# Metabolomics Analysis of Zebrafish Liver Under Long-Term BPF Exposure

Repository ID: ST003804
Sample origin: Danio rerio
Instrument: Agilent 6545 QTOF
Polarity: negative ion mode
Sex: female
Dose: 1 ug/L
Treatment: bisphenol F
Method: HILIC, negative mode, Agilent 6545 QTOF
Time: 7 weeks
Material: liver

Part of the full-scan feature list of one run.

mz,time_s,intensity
540.3,76,2.3e4
409.2,76,8.2e3
452.3,76,7.6e3
617.3,76,5.7e3
602.3,76,5.3e3
566.3,76,4.2e3
478.3,76,3.8e3
498.3,76,3.6e3
570.3,76,3.3e3
435.2,76,2.2e3
564.3,76,1.5e3
476.3,76,1.3e3
237.1,76,1.3e3
597.3,76,1.1e3
433.2,76,8.3e2
571.3,76,6.3e2
213.1,76,5.9e2
91.0,77,1.2e4
103.0,77,4.8e3
554.3,77,1.8e3
115.1,77,1.5e3
277.1,77,4.8e2
234.1,78,1.6e3
123.9,78,8.2e2
125.9,78,7.7e2
84.0,79,2.0e3
89.0,79,7.5e2
214.9,79,5.3e2
173.0,80,1.3e3
194.9,80,7.5e2
140.1,80,4.6e2
169.1,81,9.9e2
215.1,81,4.9e2
184.1,81,4.6e2
171.0,82,7.5e2
339.2,82,5.7e2
208.9,82,4.6e2
705.3,83,3.7e3
173.0,83,2.8e3
485.1,83,4.5e2
105.9,85,7.4e2
155.0,85,5.2e2
194.9,86,1.1e3
562.9,86,4.8e2
560.9,88,9.1e2
337.9,90,6.2e3
428.8,90,4.8e2
339.9,91,2.2e3
426.8,91,5.4e2
194.9,98,1.5e3
258.9,101,8.4e2
136.0,101,7.3e2
199.0,101,7.0e2
205.9,101,5.4e2
866.5,102,2.3e3
325.2,102,1.3e3
339.2,102,7.0e2
213.1,102,6.7e2
261.0,102,5.5e2
311.2,103,1.6e3
820.6,103,9.3e2
297.2,103,7.6e2
203.9,103,5.3e2
116.9,104,3.0e3
293.2,104,8.0e2
101.0,104,7.9e2
136.0,104,7.0e2
157.1,104,4.8e2
553.3,104,4.4e2
531.3,105,5.1e4
166.1,105,8.6e3
114.9,105,5.1e3
742.4,105,6.7e2
256.1,105,5.3e2
101.0,106,7.8e2
198.0,106,4.6e2
249.0,107,1.0e5
113.0,107,1.6e3
242.0,107,1.2e3
183.0,107,1.1e3
97.0,107,6.6e2
87.0,108,2.5e3
114.0,108,1.3e3
238.1,108,1.1e3
115.1,108,9.4e2
238.1,108,7.1e2
556.3,109,1.6e5
582.3,109,1.5e4
540.3,109,1.0e4
524.3,109,8.6e3
580.3,109,6.7e3
584.4,109,5.0e3
228.0,109,4.9e3
480.3,109,3.9e3
409.2,109,3.5e3
237.1,109,3.3e3
628.3,109,3.2e3
498.3,109,2.8e3
478.3,109,2.8e3
602.3,109,1.3e3
566.3,109,1.3e3
578.3,109,4.6e2
171.1,109,4.5e2
617.3,110,1.7e4
514.3,110,1.6e4
121.0,110,1.6e4
619.3,110,1.5e4
452.3,110,8.2e3
568.3,110,5.3e3
597.3,110,3.0e3
101.1,110,2.4e3
547.3,110,2.1e3
129.0,110,1.7e3
115.1,110,9.6e2
264.1,110,8.3e2
570.3,110,8.2e2
91.0,111,9.0e3
236.1,111,2.3e3
117.0,111,1.4e3
75.0,111,6.1e2
134.0,112,1.8e3
224.1,112,8.7e2
121.0,113,1.0e3
89.0,113,6.3e2
210.0,113,5.6e2
190.1,113,5.0e2
467.3,113,4.9e2
157.1,115,6.3e2
556.4,116,5.6e3
730.3,117,7.7e2
280.1,118,1.5e3
123.9,120,4.5e2
157.1,122,5.6e2
498.3,123,6.2e3
672.3,123,1.5e3
234.1,126,4.6e3
127.0,126,1.1e3
145.0,127,7.7e3
177.0,127,5.9e2
408.0,128,9.7e2
231.6,130,2.6e3
232.1,131,6.3e2
111.0,133,1.3e3
85.0,133,1.0e3
237.1,133,8.2e2
111.0,134,3.9e3
83.0,134,3.1e3
169.1,136,5.2e2
127.0,136,4.8e2
143.1,137,5.4e2
267.0,137,5.1e2
210.0,138,1.4e3
258.9,138,4.8e2
85.0,139,6.2e2
185.0,140,1.5e3
208.9,140,5.4e2
330.1,140,5.2e2
539.3,142,8.2e2
100.0,142,7.4e2
154.9,142,5.0e2
103.0,143,2.7e3
173.0,144,2.6e3
73.0,144,6.6e2
87.0,145,8.1e2
104.0,147,3.7e3
336.9,147,7.6e2
157.1,148,5.6e2
537.2,149,5.2e2
115.1,155,5.5e2
126.9,155,4.5e2
236.0,160,1.4e3
273.1,161,8.5e2
147.0,162,9.7e2
339.9,162,5.0e2
178.0,165,6.5e2
329.1,168,2.3e3
312.1,168,9.2e2
220.1,168,5.4e2
134.0,170,1.4e4
357.1,170,3.0e3
266.1,170,1.7e3
533.2,171,6.1e2
89.0,172,1.2e3
187.0,172,7.9e2
448.0,172,6.4e2
477.2,172,5.1e2
221.0,174,3.3e3
115.1,174,6.2e2
117.0,175,2.0e3
89.0,176,1.6e3
149.0,176,5.2e2
395.0,176,4.9e2
91.0,177,1.3e3
263.0,178,2.5e3
166.0,179,7.0e3
143.1,179,5.7e2
144.0,179,5.3e2
87.0,180,8.0e2
143.1,185,5.2e2
196.0,186,3.1e3
237.1,186,6.7e2
343.1,187,9.6e2
336.9,187,6.7e2
111.0,190,3.1e3
243.1,190,6.9e2
143.1,190,6.1e2
384.0,190,5.7e2
210.0,191,1.2e4
196.0,191,4.6e3
157.1,191,4.9e2
454.1,191,4.9e2
325.2,193,4.7e2
212.0,194,5.1e2
103.0,195,6.1e2
237.1,196,6.8e2
173.0,198,1.9e3
115.1,198,6.7e2
143.1,198,5.3e2
258.9,199,4.8e2
89.0,201,2.7e4
166.1,202,2.9e3
218.1,203,5.0e3
392.1,203,8.8e2
135.0,204,3.6e3
90.0,204,9.1e2
204.0,205,7.3e2
87.0,205,4.5e2
145.0,207,2.9e3
389.1,207,4.5e2
351.0,209,1.0e3
117.0,209,7.3e2
177.0,210,3.6e3
73.0,210,1.5e3
127.0,210,1.1e3
169.0,211,4.2e3
160.1,212,1.7e3
157.1,213,4.6e2
80.0,216,5.5e2
216.1,217,4.9e2
154.1,218,6.0e2
87.0,219,4.9e2
326.0,221,1.9e3
152.0,223,5.4e4
344.0,228,2.3e3
129.0,231,1.6e3
227.0,231,1.2e3
87.0,232,5.2e2
229.0,232,4.9e2
254.0,233,5.1e2
111.0,234,4.7e2
164.1,235,2.5e3
173.0,235,1.1e3
143.1,235,4.8e2
99.0,236,1.1e3
149.0,240,1.3e3
169.1,242,1.5e3
178.1,244,2.1e4
116.1,244,7.9e3
162.1,244,2.1e3
134.1,244,7.1e2
123.9,244,4.5e2
160.1,246,1.1e3
384.2,247,1.1e3
130.1,249,7.9e3
267.1,250,1.5e4
135.0,250,1.2e4
160.1,251,2.2e3
470.2,251,6.6e2
126.0,251,5.6e2
158.1,252,1.8e3
202.1,252,1.5e3
144.1,252,1.0e3
264.1,252,9.9e2
204.1,252,8.2e2
393.1,254,5.0e2
320.1,258,1.0e3
537.7,261,4.8e2
317.0,262,2.0e3
346.1,263,1.0e3
376.9,267,7.3e2
299.0,268,4.8e3
91.0,270,2.0e3
126.0,272,1.8e3
125.0,273,1.1e5
128.0,273,8.5e3
80.0,273,1.7e3
448.1,273,5.7e2
315.0,274,3.9e3
277.0,274,1.9e3
322.1,274,5.9e2
196.1,274,5.5e2
150.0,274,4.5e2
189.0,275,1.5e4
144.0,275,7.4e2
138.0,275,6.6e2
146.0,276,3.0e3
151.0,277,4.0e3
179.1,277,3.4e3
148.0,277,1.4e3
129.0,277,9.9e2
218.0,277,5.9e2
187.1,278,1.3e3
194.9,278,1.0e3
203.1,279,1.8e3
87.0,279,4.5e2
330.9,281,7.0e2
115.1,281,5.0e2
202.1,282,5.9e3
254.9,283,4.2e3
252.9,283,3.9e3
140.9,283,1.4e3
142.9,283,1.2e3
80.9,284,1.1e4
78.9,284,9.5e3
270.9,284,3.4e3
272.9,284,3.1e3
332.9,285,7.4e2
366.1,289,8.4e2
153.0,290,2.4e3
327.0,290,9.5e2
171.0,290,9.0e2
116.9,290,8.5e2
154.9,290,6.6e2
232.9,290,5.6e2
146.1,290,5.5e2
173.0,291,3.6e3
336.9,291,4.6e2
266.1,293,6.3e2
236.1,293,6.0e2
115.1,293,4.7e2
105.0,294,5.9e2
116.1,295,3.9e3
171.1,295,1.2e3
113.0,295,4.5e2
208.9,296,4.8e3
210.9,296,2.2e3
171.1,297,1.2e3
256.0,297,5.4e2
229.0,298,1.9e3
173.1,298,1.5e3
131.0,298,6.0e2
286.9,298,5.6e2
97.0,299,1.4e4
227.0,299,5.2e3
114.1,299,5.2e3
99.0,299,4.4e3
195.8,299,1.3e3
175.1,299,9.7e2
134.9,299,9.6e2
132.0,299,9.1e2
199.8,299,8.3e2
246.1,299,8.3e2
282.1,300,2.0e3
197.8,300,1.6e3
132.9,300,8.1e2
134.9,300,7.9e2
318.1,300,6.7e2
133.0,301,6.5e2
125.9,301,5.1e2
173.0,302,5.6e3
212.0,302,2.7e3
149.0,302,1.2e3
215.0,302,5.5e2
179.1,303,1.6e3
157.0,303,8.1e2
348.9,303,5.9e2
346.9,305,6.3e2
123.9,305,6.1e2
292.1,305,4.9e2
138.0,307,1.4e3
135.0,308,4.8e3
191.0,310,2.6e3
129.0,311,1.7e3
220.1,311,8.5e2
184.1,311,5.5e2
89.0,312,5.0e2
173.0,313,8.7e3
132.0,313,7.0e2
232.9,314,6.4e2
173.0,315,4.2e3
310.1,315,2.3e3
194.9,315,1.6e3
174.0,315,5.0e2
336.9,315,4.5e2
131.0,316,1.4e3
337.9,316,1.2e3
305.0,316,1.1e3
339.9,316,5.3e2
88.0,317,1.8e3
173.1,317,5.9e2
116.0,317,5.6e2
212.1,319,5.0e2
154.9,320,8.2e2
180.1,321,2.0e3
354.0,322,7.1e2
165.0,323,8.6e3
222.1,324,6.1e2
135.0,328,3.9e4
309.0,328,1.8e3
127.1,328,9.9e2
